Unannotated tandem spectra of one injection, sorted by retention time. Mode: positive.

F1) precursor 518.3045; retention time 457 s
183.0823 [0.07]
188.1442 [0.52]
188.1792 [0.12]
189.1436 [0.09]
197.0945 [0.10]
207.0791 [0.07]
216.1389 [0.11]
228.0994 [0.11]
229.1070 [0.18]
245.0608 [0.13]
248.0375 [0.08]
253.1966 [0.07]
262.2470 [0.06]
266.1491 [0.08]
287.1439 [0.07]
302.1833 [0.09]
308.1988 [0.05]
310.1808 [0.93]
311.1883 [0.08]
313.1574 [0.09]
315.1571 [0.08]
333.1722 [0.06]
336.1984 [0.06]
391.0963 [0.09]
391.2059 [0.15]
393.2288 [0.09]
399.1340 [0.15]
406.9818 [0.08]
413.3210 [0.06]
414.1588 [0.07]
414.2425 [1.00]
415.2456 [0.09]
416.2450 [0.12]
420.2224 [0.06]
440.2658 [0.16]
468.9762 [0.07]

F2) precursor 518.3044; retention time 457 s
180.1450 [0.11]
188.1448 [0.55]
191.1425 [0.16]
216.1394 [0.19]
221.0578 [0.08]
223.0718 [0.10]
225.7437 [0.09]
228.1006 [0.39]
235.1114 [0.08]
236.1655 [0.08]
254.0791 [0.08]
254.1137 [0.15]
278.1373 [0.10]
287.1429 [0.11]
287.1921 [0.14]
310.1812 [0.72]
311.1838 [0.20]
312.1847 [0.20]
314.2151 [0.12]
319.9213 [0.08]
323.0812 [0.08]
331.1207 [0.07]
332.1587 [0.10]
336.1913 [0.23]
351.2190 [0.10]
354.0635 [0.08]
359.1997 [0.15]
360.1912 [0.14]
391.2011 [0.11]
414.2458 [1.00]
415.2581 [0.27]
416.2410 [0.15]
432.2740 [0.08]
457.0921 [0.09]
502.0915 [0.10]
516.3862 [0.13]

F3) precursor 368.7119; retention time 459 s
166.9814 [0.13]
217.1930 [0.14]
243.2036 [0.10]
265.1524 [0.13]
268.2218 [0.12]
269.2369 [0.11]
271.2179 [0.10]
273.1624 [0.11]
284.1919 [0.12]
293.1070 [0.12]
296.0912 [0.09]
311.6751 [0.24]
312.1348 [0.13]
323.1934 [0.10]
325.3293 [0.24]
343.2251 [0.11]
345.2063 [0.17]
350.2048 [0.11]
362.7125 [0.15]
366.2428 [1.00]
366.3732 [0.10]
367.1711 [0.09]

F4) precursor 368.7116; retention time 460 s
200.1501 [0.07]
200.9548 [0.06]
213.0550 [0.07]
218.1995 [0.04]
222.1341 [0.05]
239.0229 [0.05]
244.2092 [0.07]
249.0736 [0.04]
257.2331 [0.07]
262.2087 [0.09]
274.7899 [0.07]
279.0844 [0.04]
283.1716 [0.05]
284.2904 [0.09]
293.2505 [0.04]
299.1632 [0.06]
302.6690 [0.06]
307.2628 [0.07]
317.0962 [0.08]
321.7044 [0.05]
330.6989 [0.04]
338.6904 [0.05]
345.7049 [0.05]
350.2188 [0.06]
359.7117 [0.08]
366.2419 [1.00]

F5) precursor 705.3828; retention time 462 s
184.0723 [0.07]
198.8598 [0.03]
285.0122 [0.02]
292.2299 [0.02]
296.0802 [0.03]
299.2564 [0.02]
309.2763 [0.04]
311.0259 [0.02]
314.2078 [0.03]
325.0806 [0.02]
339.2126 [0.04]
348.2867 [0.07]
349.2843 [0.03]
377.1969 [0.02]
377.2383 [0.06]
377.2855 [0.03]
378.3021 [0.02]
381.6852 [0.02]
386.1447 [0.02]
395.2475 [0.02]
399.1422 [0.02]
400.3237 [0.02]
427.7170 [0.03]
435.2090 [0.02]
453.2247 [0.02]
473.2318 [0.02]
507.2960 [0.03]
535.3058 [0.02]
561.4936 [0.08]
562.4888 [0.05]
565.5209 [0.03]
583.3521 [0.02]
591.5374 [0.02]
625.3209 [0.05]
698.4778 [0.03]
705.3791 [1.00]

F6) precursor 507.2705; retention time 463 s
176.1060 [0.02]
207.0641 [0.04]
210.0606 [0.03]
245.0317 [0.02]
249.1187 [0.07]
249.1616 [0.02]
249.2089 [0.02]
250.1115 [0.03]
253.1212 [0.02]
260.0028 [0.02]
274.9781 [0.08]
289.2070 [0.02]
294.1688 [0.04]
303.1416 [0.02]
312.1050 [0.04]
317.2129 [0.02]
321.2322 [0.02]
323.0811 [0.02]
359.1829 [0.02]
360.1754 [0.02]
374.1701 [0.02]
380.0387 [0.02]
389.2297 [0.05]
392.1961 [0.03]
415.2401 [0.03]
425.9808 [0.06]
426.0927 [0.02]
426.1458 [0.02]
426.9733 [0.03]
427.0240 [0.04]
427.9903 [0.02]
428.9763 [0.02]
451.0739 [0.03]
455.0695 [0.02]
505.1725 [0.02]
507.2732 [1.00]

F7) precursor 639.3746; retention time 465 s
229.1848 [0.15]
255.2305 [0.09]
259.1607 [0.07]
284.1826 [0.05]
302.0618 [0.05]
309.2758 [0.05]
310.3204 [0.06]
311.0025 [0.05]
323.1521 [0.07]
335.1707 [0.06]
339.2365 [0.07]
340.2008 [0.05]
340.2662 [0.05]
381.2134 [0.05]
384.2310 [0.06]
411.1975 [0.35]
411.3566 [0.05]
412.1894 [0.07]
415.2357 [0.09]
417.2947 [0.05]
467.2284 [0.05]
475.2927 [0.05]
500.4002 [0.06]
519.3388 [0.09]
525.3065 [0.07]
556.4070 [0.05]
559.1073 [0.05]
569.3098 [0.07]
571.0843 [0.05]
579.2170 [0.07]
586.2821 [0.06]
615.3513 [0.07]
623.4214 [0.05]
637.3949 [0.19]
637.4752 [0.08]
639.3673 [1.00]

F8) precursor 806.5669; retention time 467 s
184.0715 [0.44]
211.1527 [0.14]
215.1792 [0.22]
239.1868 [0.29]
250.2265 [0.16]
266.1909 [0.29]
268.1780 [0.18]
284.2042 [0.19]
301.9954 [0.22]
309.2551 [0.18]
312.1885 [0.16]
323.1494 [0.14]
353.0490 [0.16]
377.2169 [0.15]
493.2545 [0.16]
504.2599 [0.18]
521.2448 [0.21]
550.4572 [0.17]
575.5016 [0.22]
599.4966 [0.27]
621.4836 [0.56]
623.4952 [0.47]
670.7984 [0.25]
691.4478 [0.16]
717.4402 [1.00]
718.4390 [0.23]
719.4303 [0.16]
745.4766 [0.19]
746.4078 [0.36]
747.4848 [0.16]
748.5003 [0.35]
769.7767 [0.14]
777.4182 [0.15]
804.4352 [0.17]
804.4661 [0.16]
804.5311 [0.19]

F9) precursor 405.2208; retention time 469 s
178.0727 [0.05]
192.1768 [0.04]
195.0839 [0.03]
200.2051 [0.02]
212.9679 [0.04]
221.0938 [0.03]
222.1142 [0.04]
222.1561 [0.04]
223.1061 [0.03]
228.9412 [0.04]
231.0819 [0.04]
233.1032 [0.05]
234.1002 [0.04]
249.1276 [0.75]
250.1284 [0.10]
261.1193 [0.05]
266.9596 [0.04]
280.1697 [0.03]
304.1862 [0.04]
327.1729 [1.00]
328.1760 [0.12]
329.1973 [0.04]
341.1742 [0.04]
347.2253 [0.03]
349.2729 [0.03]
363.2209 [0.02]
382.1776 [0.03]
400.1629 [0.04]
401.2179 [0.03]
402.3150 [0.03]
403.2397 [0.04]

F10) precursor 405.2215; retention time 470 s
167.9963 [0.06]
174.0049 [0.04]
177.0671 [0.03]
193.1042 [0.04]
205.0972 [0.02]
218.9504 [0.02]
219.0973 [0.05]
219.1181 [0.03]
221.0935 [0.03]
222.1020 [0.03]
223.1081 [0.03]
231.1156 [0.02]
234.1134 [0.03]
249.1283 [0.68]
250.0769 [0.02]
250.1346 [0.03]
256.9968 [0.03]
259.1779 [0.03]
261.1784 [0.02]
282.1375 [0.03]
284.1590 [0.04]
295.1977 [0.04]
296.3290 [0.04]
298.1414 [0.03]
299.1447 [0.03]
327.0829 [0.02]
327.1319 [0.05]
327.1751 [1.00]
328.1780 [0.20]
334.9503 [0.03]
337.2012 [0.03]
348.9760 [0.02]
352.1216 [0.04]
383.1850 [0.03]
388.0721 [0.01]
403.2095 [0.03]

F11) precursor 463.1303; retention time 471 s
167.9914 [0.31]
187.1592 [0.18]
195.1466 [0.15]
207.0359 [0.25]
209.0114 [0.15]
209.0293 [0.12]
209.1821 [0.13]
223.0702 [0.21]
225.0419 [0.95]
225.0985 [0.10]
226.0473 [0.12]
227.0241 [0.30]
249.1418 [0.09]
280.1685 [0.13]
281.0534 [0.55]
283.0182 [0.17]
289.1783 [0.07]
299.0594 [1.00]
300.0655 [0.41]
302.0587 [0.13]
303.0208 [0.12]
305.0186 [0.12]
339.1430 [0.13]
340.2221 [0.08]
347.2027 [0.10]
352.6611 [0.22]
355.0718 [0.22]
380.3014 [0.08]
381.2834 [0.14]
383.3199 [0.15]
400.0147 [0.09]
412.2599 [0.23]
421.1393 [0.10]
426.2773 [0.11]
449.2074 [0.11]
460.3854 [0.08]

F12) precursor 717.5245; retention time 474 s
184.0708 [0.03]
199.1463 [0.03]
219.2087 [0.02]
221.2278 [0.03]
239.2339 [0.06]
256.1277 [0.02]
258.1124 [0.02]
263.2356 [0.04]
264.2337 [0.02]
271.1506 [0.02]
282.2723 [0.02]
294.2544 [0.01]
295.2389 [0.03]
306.2820 [0.10]
307.2853 [0.03]
311.2946 [0.02]
313.2656 [0.02]
318.2777 [0.02]
319.2675 [0.02]
326.1782 [0.02]
337.2778 [0.02]
382.2748 [0.02]
422.2991 [0.02]
433.3001 [0.02]
450.2938 [0.02]
451.2990 [0.02]
468.2964 [0.01]
469.3034 [0.02]
549.8517 [0.02]
575.5033 [1.00]
575.6248 [0.02]
576.5050 [0.32]
577.5099 [0.10]
578.5114 [0.04]
714.4057 [0.02]
714.4857 [0.02]

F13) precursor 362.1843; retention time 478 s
193.1011 [0.99]
206.1920 [0.57]
207.0708 [0.76]
216.1189 [0.47]
240.1461 [0.74]
268.2962 [0.75]
285.0983 [0.71]
303.2301 [0.37]
305.2522 [0.69]
316.1051 [0.66]
340.3108 [0.76]
359.3423 [0.41]
360.2383 [0.45]
360.3609 [1.00]

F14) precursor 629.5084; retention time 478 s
174.0772 [0.02]
177.1117 [0.03]
184.2020 [0.03]
184.2207 [0.02]
209.1838 [0.03]
236.2315 [0.07]
244.2265 [0.02]
251.0834 [0.03]
281.3061 [0.02]
282.2317 [0.02]
291.1510 [0.02]
295.1056 [0.03]
296.2752 [0.03]
299.2731 [0.02]
308.2581 [0.02]
309.2721 [0.02]
311.2948 [0.09]
319.1432 [0.02]
327.1495 [0.02]
339.2574 [0.02]
341.2754 [0.03]
345.1516 [0.03]
359.2860 [0.10]
360.2889 [0.04]
368.2899 [0.02]
368.3564 [0.03]
386.2900 [0.08]
457.2439 [0.03]
547.1706 [0.02]
551.4786 [0.03]
552.4712 [0.03]
569.4864 [1.00]
570.4927 [0.21]
571.5010 [0.08]
574.3705 [0.02]
629.5074 [0.48]

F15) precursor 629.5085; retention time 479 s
184.2025 [0.04]
191.1777 [0.04]
223.0638 [0.04]
225.2222 [0.03]
237.2372 [0.04]
280.1390 [0.03]
283.1787 [0.03]
289.1481 [0.04]
296.2623 [0.07]
299.2677 [0.06]
300.2140 [0.05]
309.2520 [0.03]
339.2262 [0.04]
341.2774 [0.08]
344.1355 [0.04]
349.1743 [0.05]
359.2852 [0.06]
374.0786 [0.04]
377.2180 [0.04]
385.2614 [0.03]
385.3110 [0.03]
386.2913 [0.06]
389.2108 [0.04]
488.9923 [0.03]
525.4908 [0.03]
551.4720 [0.05]
565.4927 [0.04]
569.4903 [1.00]
570.4927 [0.34]
570.6472 [0.05]
571.4877 [0.06]
589.3438 [0.04]
591.4543 [0.04]
611.5032 [0.05]
626.3422 [0.05]
629.5042 [0.85]

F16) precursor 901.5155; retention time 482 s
173.0839 [0.16]
211.1335 [0.68]
212.1366 [0.11]
217.1082 [0.22]
221.0872 [0.15]
229.1394 [0.42]
230.1520 [0.14]
255.1603 [0.63]
317.1922 [0.20]
321.1699 [0.25]
329.2219 [0.09]
339.1841 [0.21]
357.1900 [0.12]
401.2137 [1.00]
402.2142 [0.44]
403.2511 [0.12]
421.2701 [0.14]
427.2300 [0.11]
439.2642 [0.11]
440.2639 [0.10]
445.2473 [0.36]
446.2506 [0.20]
458.2864 [0.11]
483.2950 [0.34]
484.2919 [0.09]
544.5208 [0.12]
573.2875 [0.14]
617.4572 [0.10]
629.3510 [0.39]
630.3654 [0.15]
673.3796 [0.13]
674.3804 [0.10]
711.4331 [0.11]
760.4931 [0.10]
801.4357 [0.11]
901.5088 [0.54]

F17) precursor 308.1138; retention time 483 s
166.9862 [0.08]
167.9937 [0.53]
168.9936 [0.09]
169.9951 [0.21]
170.9960 [0.06]
176.0493 [0.02]
182.1492 [0.04]
189.1575 [0.05]
208.0353 [0.04]
210.0011 [0.05]
222.1531 [0.04]
226.1111 [0.01]
232.0978 [0.05]
259.2379 [0.05]
270.9517 [0.03]
290.1033 [0.05]
306.2763 [0.03]
308.1118 [1.00]

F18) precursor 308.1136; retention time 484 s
166.9917 [0.12]
167.9935 [0.76]
168.9946 [0.35]
176.0547 [0.14]
180.8880 [0.07]
185.1308 [0.09]
190.0333 [0.11]
191.1696 [0.07]
196.0538 [0.10]
196.0997 [0.18]
215.1210 [0.09]
223.1227 [0.04]
236.1213 [0.14]
238.0933 [0.13]
258.8636 [0.14]
259.2409 [0.08]
260.2410 [0.07]
271.2282 [0.12]
293.1677 [0.12]
306.2729 [0.14]
308.1164 [1.00]

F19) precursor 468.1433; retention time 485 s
167.9921 [0.04]
169.9870 [0.03]
183.0773 [0.03]
184.1664 [0.03]
197.0979 [0.06]
198.2184 [0.03]
203.0869 [0.02]
209.0942 [0.04]
211.1459 [0.06]
212.1510 [0.02]
244.0199 [0.02]
253.1937 [0.20]
255.1995 [0.02]
260.0139 [0.07]
266.0761 [0.02]
278.0742 [0.02]
286.0353 [0.12]
287.1437 [0.23]
288.1533 [0.04]
289.1623 [0.03]
299.2048 [0.04]
304.2255 [0.02]
311.2935 [0.10]
312.0475 [0.10]
312.3015 [0.05]
328.3227 [0.03]
364.0820 [0.94]
365.0865 [0.30]
365.4197 [0.02]
366.0783 [0.16]
368.3542 [0.23]
369.3541 [0.09]
390.1001 [0.10]
410.3983 [0.06]
424.4163 [0.02]
468.1428 [1.00]

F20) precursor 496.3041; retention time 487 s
173.1318 [1.00]
174.1379 [0.06]
184.0140 [0.04]
184.9755 [0.10]
185.1322 [1.00]
186.1338 [0.05]
188.0646 [0.04]
208.1122 [0.11]
210.8560 [0.09]
217.1587 [0.09]
227.0950 [0.08]
227.1387 [0.07]
247.0461 [0.05]
255.2069 [0.20]
277.2190 [0.05]
292.2432 [0.10]
298.2179 [0.05]
312.7493 [0.06]
321.2390 [0.06]
330.0539 [0.16]
331.3077 [0.06]
371.1617 [0.05]
385.1614 [0.10]
390.4095 [0.03]
400.3266 [0.10]
426.2935 [0.11]
427.3081 [0.07]
437.2836 [0.08]
441.2145 [0.07]
457.2170 [0.05]
465.2559 [0.07]
477.7870 [0.09]
478.2835 [0.09]

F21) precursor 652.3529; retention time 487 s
165.0693 [0.15]
180.0759 [0.15]
192.1414 [0.12]
221.1366 [0.14]
225.1223 [0.35]
226.0840 [0.17]
245.1135 [0.14]
268.1084 [0.29]
270.2423 [0.12]
283.2687 [0.18]
284.2702 [0.12]
285.2466 [0.17]
297.2890 [0.12]
299.1629 [0.16]
307.2616 [0.27]
319.1437 [0.25]
330.1460 [0.40]
331.1522 [0.12]
345.1151 [0.24]
349.2057 [0.13]
350.1867 [0.65]
368.1928 [0.11]
380.2878 [0.12]
434.2083 [0.58]
435.2115 [0.28]
444.2203 [0.13]
449.1860 [0.23]
466.2157 [0.31]
467.2089 [0.26]
546.2712 [0.12]
548.2953 [1.00]
569.3192 [0.14]
591.3937 [0.12]
596.4974 [0.12]
607.3578 [0.11]
650.3830 [0.11]

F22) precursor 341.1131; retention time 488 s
167.9727 [0.02]
175.1363 [0.04]
176.1341 [0.03]
206.0975 [0.03]
225.0427 [0.01]
226.0539 [0.20]
227.0570 [0.02]
239.0346 [0.01]
256.7449 [0.01]
259.0356 [1.00]
259.0873 [0.02]
260.0379 [0.12]
261.0364 [0.06]
265.0869 [0.02]
282.2780 [0.02]
300.2465 [0.02]
308.1359 [0.01]
320.1985 [0.03]
322.3036 [0.01]
337.2056 [0.01]
338.3451 [0.02]
341.1139 [0.05]

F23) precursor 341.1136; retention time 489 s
165.9790 [0.01]
175.1381 [0.02]
184.1146 [0.01]
191.1791 [0.01]
198.9577 [0.01]
199.0443 [0.03]
201.0219 [0.01]
206.1012 [0.05]
215.1192 [0.01]
226.0570 [0.16]
227.0052 [0.01]
227.0659 [0.02]
233.2238 [0.01]
233.8516 [0.01]
241.9982 [0.02]
243.1368 [0.01]
256.2659 [0.02]
258.8337 [0.01]
259.0365 [1.00]
260.0384 [0.26]
260.0979 [0.01]
261.0340 [0.09]
262.0267 [0.01]
265.0754 [0.02]
265.1568 [0.01]
308.1359 [0.02]
321.2238 [0.01]
322.3195 [0.01]
323.3114 [0.01]

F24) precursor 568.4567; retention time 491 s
195.0742 [0.01]
205.1325 [0.01]
224.0497 [0.01]
225.0100 [0.01]
225.0931 [0.01]
251.1438 [0.01]
266.1380 [0.01]
268.2650 [0.01]
278.0727 [0.02]
278.1503 [0.01]
280.9489 [0.01]
283.2611 [0.02]
291.1619 [0.02]
299.2562 [0.01]
311.2931 [0.24]
312.2966 [0.06]
328.3145 [0.02]
329.3257 [0.01]
367.6558 [0.01]
368.3509 [1.00]
369.3541 [0.20]
391.2159 [0.01]
391.2759 [0.01]
394.3784 [0.03]
395.3707 [0.02]
413.2484 [0.02]
424.2766 [0.01]
463.1451 [0.01]
490.5199 [0.01]
499.1001 [0.01]
502.3296 [0.02]
504.3531 [0.01]
551.3200 [0.01]
568.4512 [0.05]

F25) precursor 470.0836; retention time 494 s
173.0350 [0.06]
177.0478 [0.02]
188.0384 [0.18]
189.0451 [0.02]
190.0548 [0.12]
190.0833 [0.02]
194.0085 [0.09]
195.0134 [0.02]
203.9935 [0.05]
204.9957 [0.02]
206.0097 [0.22]
216.1337 [0.02]
220.0089 [0.06]
221.0204 [0.52]
222.0255 [0.06]
223.0120 [0.05]
228.0842 [0.13]
229.0936 [0.04]
241.0801 [0.02]
253.0922 [0.03]
262.0675 [0.03]
269.1074 [0.06]
270.1165 [0.07]
271.1269 [0.08]
286.0730 [0.05]
287.0737 [0.02]
303.0976 [1.00]
304.1008 [0.18]
305.1032 [0.06]
364.0802 [0.02]
364.3924 [0.02]
365.0837 [0.02]
368.3513 [0.04]
368.3879 [0.02]
382.3113 [0.02]
468.1458 [0.02]

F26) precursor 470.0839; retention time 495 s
173.0301 [0.02]
181.0005 [0.02]
188.0411 [0.20]
189.0458 [0.03]
190.0576 [0.06]
191.0640 [0.02]
194.0080 [0.04]
195.0091 [0.02]
203.9970 [0.05]
204.9947 [0.02]
206.0101 [0.08]
210.8081 [0.02]
221.0191 [0.53]
222.0283 [0.05]
223.0155 [0.03]
224.0236 [0.04]
225.1604 [0.02]
228.0825 [0.14]
235.9684 [0.03]
262.0654 [0.02]
269.1125 [0.03]
270.1245 [0.02]
281.0036 [0.03]
286.0700 [0.08]
286.0979 [0.02]
301.0291 [0.02]
303.0975 [1.00]
303.1698 [0.02]
304.1004 [0.12]
312.2944 [0.02]
366.0688 [0.02]
368.3405 [0.04]
369.3637 [0.02]
371.1534 [0.02]
411.3160 [0.02]
418.2141 [0.02]

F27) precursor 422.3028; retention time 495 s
171.1402 [0.04]
171.1716 [0.03]
172.1399 [0.02]
216.1437 [0.03]
222.1116 [0.03]
223.0479 [0.04]
224.1145 [0.03]
226.0495 [0.02]
250.1015 [0.03]
251.1405 [0.14]
271.0730 [0.03]
282.2756 [0.04]
286.1407 [0.02]
301.1575 [0.07]
312.1290 [0.02]
316.1303 [0.02]
319.2422 [0.02]
325.1349 [0.03]
329.1968 [0.06]
330.1526 [0.03]
336.1697 [0.01]
336.3052 [0.04]
337.2071 [0.03]
361.1780 [0.03]
379.2192 [0.02]
383.1556 [0.03]
397.2219 [0.03]
398.2336 [0.02]
403.2082 [0.02]
404.2042 [0.02]
404.2915 [0.36]
404.3726 [0.04]
405.2919 [0.17]
406.3045 [0.06]
422.3035 [1.00]

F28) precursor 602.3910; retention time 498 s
175.0689 [0.11]
185.0874 [0.12]
195.1128 [0.09]
211.1299 [0.13]
212.1324 [0.09]
223.0673 [0.08]
225.0865 [0.10]
226.0926 [0.11]
229.1476 [0.22]
239.1409 [1.00]
240.1441 [0.27]
240.1729 [0.10]
241.1472 [0.22]
246.9946 [0.12]
278.1543 [0.09]
295.1045 [0.11]
312.1226 [0.16]
357.0870 [0.19]
357.1871 [0.34]
364.0718 [0.18]
404.1276 [0.16]
405.1081 [0.09]
412.6955 [0.10]
413.2157 [0.79]
414.2160 [0.12]
419.6870 [0.10]
421.2158 [0.16]
431.2216 [0.42]
437.2474 [0.10]
478.2417 [0.09]
478.3452 [0.10]
490.1264 [0.09]
494.2406 [0.08]
498.1559 [0.18]
585.3648 [0.50]
586.3691 [0.19]

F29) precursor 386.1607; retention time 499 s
166.9874 [0.12]
167.9958 [0.10]
237.1402 [0.09]
260.0216 [0.90]
261.0222 [0.32]
262.0100 [0.06]
263.0260 [0.07]
273.2527 [0.06]
293.0113 [0.05]
301.2316 [0.04]
304.2957 [0.04]
325.2124 [0.11]
344.2634 [0.07]
365.3124 [0.06]
383.3136 [0.11]
384.2737 [0.08]
384.3273 [0.18]
386.1605 [1.00]

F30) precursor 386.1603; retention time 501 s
166.9856 [0.23]
192.1069 [0.09]
218.1508 [0.09]
226.9461 [0.07]
228.0976 [0.10]
260.0190 [1.00]
261.0152 [0.04]
262.0251 [0.08]
262.0821 [0.07]
263.0217 [0.10]
270.0423 [0.07]
286.0448 [0.06]
300.0536 [0.09]
301.0682 [0.07]
301.2324 [0.07]
303.1486 [0.05]
309.1798 [0.04]
315.1648 [0.05]
323.3019 [0.05]
324.3210 [0.04]
324.7682 [0.04]
325.1975 [0.05]
325.2229 [0.11]
343.2067 [0.05]
345.2300 [0.05]
368.3198 [0.08]
383.2720 [0.06]
383.3111 [0.05]
384.3231 [0.26]
386.1582 [0.72]

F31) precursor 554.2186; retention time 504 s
175.1129 [0.07]
191.1435 [1.00]
192.1520 [0.11]
192.9526 [0.08]
204.0865 [0.08]
206.0150 [0.06]
209.1305 [0.07]
225.0412 [0.06]
225.0922 [0.06]
227.1031 [0.07]
229.0404 [0.07]
239.1447 [0.06]
243.0925 [0.06]
248.0254 [0.06]
265.1572 [0.11]
266.1577 [0.06]
310.3055 [0.06]
313.1220 [0.06]
331.1783 [0.11]
337.2099 [0.13]
364.0761 [0.26]
366.0772 [0.06]
373.2254 [0.09]
376.2460 [0.09]
377.0405 [0.06]
379.0688 [0.07]
387.2351 [0.37]
388.2433 [0.11]
399.0419 [0.07]
404.1053 [0.18]
406.1025 [0.07]
450.1425 [0.15]
460.2321 [0.06]
551.3184 [0.07]
552.2741 [0.07]
554.2222 [0.22]

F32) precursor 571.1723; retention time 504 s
196.9494 [0.05]
204.0780 [0.04]
207.1505 [0.04]
218.9680 [0.04]
232.0497 [0.05]
253.1393 [0.04]
280.1676 [0.06]
281.1308 [0.04]
303.9058 [0.05]
324.0890 [0.04]
339.2156 [0.04]
361.1964 [0.03]
366.1911 [0.04]
377.0439 [0.12]
378.0794 [0.04]
380.1642 [0.03]
380.3506 [0.06]
399.0287 [0.15]
400.0249 [0.05]
402.9590 [0.06]
404.1862 [0.25]
405.1910 [0.11]
405.2381 [0.03]
406.1764 [0.04]
417.0084 [0.04]
417.0355 [0.04]
428.0838 [0.05]
451.3173 [0.05]
458.3322 [0.03]
497.4070 [0.03]
517.1683 [0.06]
525.4033 [0.03]
539.4064 [0.06]
551.5649 [0.03]
551.8006 [0.06]
571.1713 [1.00]

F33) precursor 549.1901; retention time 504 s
167.9889 [0.13]
168.0450 [0.07]
173.0233 [0.06]
176.0957 [0.07]
179.9917 [0.07]
184.0418 [0.28]
185.0466 [0.09]
192.0947 [0.11]
204.0920 [0.09]
206.0074 [0.07]
211.0583 [0.09]
219.0775 [0.07]
228.0698 [1.00]
229.0734 [0.11]
247.2384 [0.09]
303.2375 [0.08]
319.1876 [0.10]
334.1704 [0.09]
362.2466 [0.12]
377.0447 [0.49]
378.0665 [0.16]
379.0484 [0.08]
379.0776 [0.09]
379.1589 [0.08]
395.0581 [0.85]
396.0628 [0.26]
397.0515 [0.13]
419.1307 [0.06]
421.2364 [0.08]
427.9612 [0.07]
468.1651 [0.06]
485.3151 [0.08]
491.3424 [0.07]
502.3240 [0.08]
546.3442 [0.12]
546.4734 [0.06]

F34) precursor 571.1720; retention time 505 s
182.0599 [0.13]
194.1549 [0.09]
205.0631 [0.09]
216.1373 [0.10]
231.1245 [0.11]
234.1192 [0.09]
244.0129 [0.12]
256.1573 [0.07]
271.0568 [0.10]
277.0659 [0.09]
295.1173 [0.10]
299.1003 [0.15]
356.1074 [0.12]
368.3402 [0.17]
369.1649 [0.10]
377.0506 [0.32]
377.2100 [0.07]
378.0317 [0.10]
378.1739 [0.07]
382.3000 [0.08]
399.0229 [0.20]
400.0231 [0.17]
401.0223 [0.09]
404.1865 [0.71]
405.1952 [0.08]
417.0417 [0.07]
427.3169 [0.13]
449.2248 [0.17]
450.2066 [0.10]
455.1857 [0.10]
462.3168 [0.10]
487.1909 [0.08]
568.3864 [0.09]
568.4471 [0.07]
568.5588 [0.08]
571.1735 [1.00]

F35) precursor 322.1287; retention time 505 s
167.9937 [0.99]
168.0194 [0.16]
168.9962 [0.10]
170.0062 [0.08]
170.9957 [0.09]
198.2243 [0.09]
222.2205 [0.06]
237.1353 [0.13]
304.1187 [0.08]
305.1293 [0.07]
322.1269 [1.00]

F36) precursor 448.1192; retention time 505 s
166.0169 [0.02]
166.9874 [0.03]
178.1328 [0.03]
185.1286 [0.03]
199.9660 [0.28]
200.9677 [0.06]
201.9637 [0.10]
201.9908 [0.03]
202.9774 [0.04]
203.0135 [0.03]
259.1222 [0.02]
261.9235 [0.04]
262.9275 [0.02]
263.9197 [0.02]
275.1658 [0.02]
279.9314 [1.00]
280.9308 [0.11]
281.9312 [0.09]
282.9313 [0.02]
321.2407 [0.02]
336.2286 [0.02]
343.2252 [0.03]
348.0698 [0.03]
380.2876 [0.03]
389.2677 [0.03]
390.9953 [0.02]
414.1830 [0.02]
436.0479 [0.02]
446.3855 [0.02]

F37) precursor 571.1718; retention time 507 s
188.9610 [0.03]
191.0405 [0.03]
206.0078 [0.03]
209.1507 [0.03]
213.1122 [0.03]
216.1122 [0.03]
228.0702 [0.04]
233.0122 [0.03]
235.1264 [0.03]
244.0132 [0.12]
245.2290 [0.05]
313.2043 [0.07]
313.2952 [0.06]
314.2133 [0.03]
318.2407 [0.03]
319.2262 [0.03]
331.2161 [0.19]
331.2968 [0.04]
332.2159 [0.10]
334.2475 [0.03]
349.2220 [0.04]
368.3506 [0.04]
372.2450 [0.03]
377.0416 [0.13]
387.1737 [0.03]
399.0266 [0.45]
400.0322 [0.06]
401.0226 [0.05]
404.1879 [0.34]
405.1849 [0.20]
406.1846 [0.06]
419.0353 [0.03]
482.2685 [0.03]
551.5627 [0.03]
569.5328 [0.36]
571.1714 [1.00]

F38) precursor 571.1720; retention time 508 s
177.1281 [0.04]
186.0920 [0.05]
191.1469 [0.04]
206.0072 [0.04]
240.1390 [0.04]
257.2295 [0.04]
267.2599 [0.04]
268.1001 [0.04]
281.1328 [0.08]
295.1936 [0.07]
313.2010 [0.08]
317.1679 [0.04]
317.2616 [0.05]
322.2308 [0.05]
325.2929 [0.04]
331.2130 [0.16]
331.2480 [0.05]
333.2494 [0.06]
362.2280 [0.04]
363.1546 [0.05]
377.0405 [0.10]
399.0267 [0.37]
400.0252 [0.13]
401.0182 [0.07]
401.1462 [0.04]
404.1844 [0.48]
405.1877 [0.18]
406.1786 [0.06]
445.2812 [0.04]
469.1617 [0.05]
500.3040 [0.04]
551.5293 [0.05]
568.4222 [0.04]
569.3129 [0.04]
569.5280 [0.40]
571.1708 [1.00]

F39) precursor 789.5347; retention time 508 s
183.9262 [0.03]
184.0730 [1.00]
185.0771 [0.26]
186.0773 [0.14]
265.2540 [0.06]
273.0583 [0.03]
291.3322 [0.05]
309.1319 [0.04]
309.2818 [0.07]
310.2827 [0.06]
405.3383 [0.03]
474.2543 [0.03]
505.3456 [0.03]
575.4993 [0.08]
576.5056 [0.03]
577.5184 [0.06]
599.5071 [0.04]
600.5171 [0.05]
601.5162 [0.10]
602.5307 [0.07]
603.5304 [0.10]
604.5442 [0.08]
607.4565 [0.04]
615.5071 [0.03]
621.4858 [0.08]
721.5196 [0.03]
730.4540 [0.04]
731.4510 [0.03]
739.4253 [0.03]
745.4681 [0.07]
778.5361 [0.05]
780.5558 [0.04]
782.5673 [0.04]
787.3378 [0.03]
787.4919 [0.04]
789.5262 [0.63]

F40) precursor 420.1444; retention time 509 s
175.1102 [0.06]
182.0762 [0.07]
189.1036 [0.07]
197.0946 [0.08]
197.1303 [0.07]
232.0942 [0.06]
237.1192 [0.08]
239.1450 [0.17]
243.1754 [0.07]
253.1588 [0.45]
253.2047 [0.05]
254.1676 [0.09]
255.0312 [0.06]
260.0202 [0.28]
273.0570 [0.06]
281.1061 [0.06]
287.0451 [0.06]
293.2049 [0.07]
300.0671 [0.07]
316.0828 [0.49]
317.0818 [0.22]
318.0848 [0.07]
320.0829 [0.06]
337.2096 [0.11]
342.0977 [0.06]
348.1748 [0.06]
355.2253 [0.07]
364.0808 [1.00]
365.0852 [0.30]
366.0880 [0.09]
367.0811 [0.08]
372.2234 [0.06]
378.0261 [0.05]
379.0757 [0.06]
387.1638 [0.06]
420.1491 [0.44]

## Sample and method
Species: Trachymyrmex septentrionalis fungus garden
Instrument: maXis
Study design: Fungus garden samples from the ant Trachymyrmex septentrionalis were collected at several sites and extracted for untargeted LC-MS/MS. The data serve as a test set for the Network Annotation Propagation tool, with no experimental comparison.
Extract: dichloromethane/methanol
Method: C18 reversed phase, ESI, maXis Q-TOF
Material: fungus garden
Study: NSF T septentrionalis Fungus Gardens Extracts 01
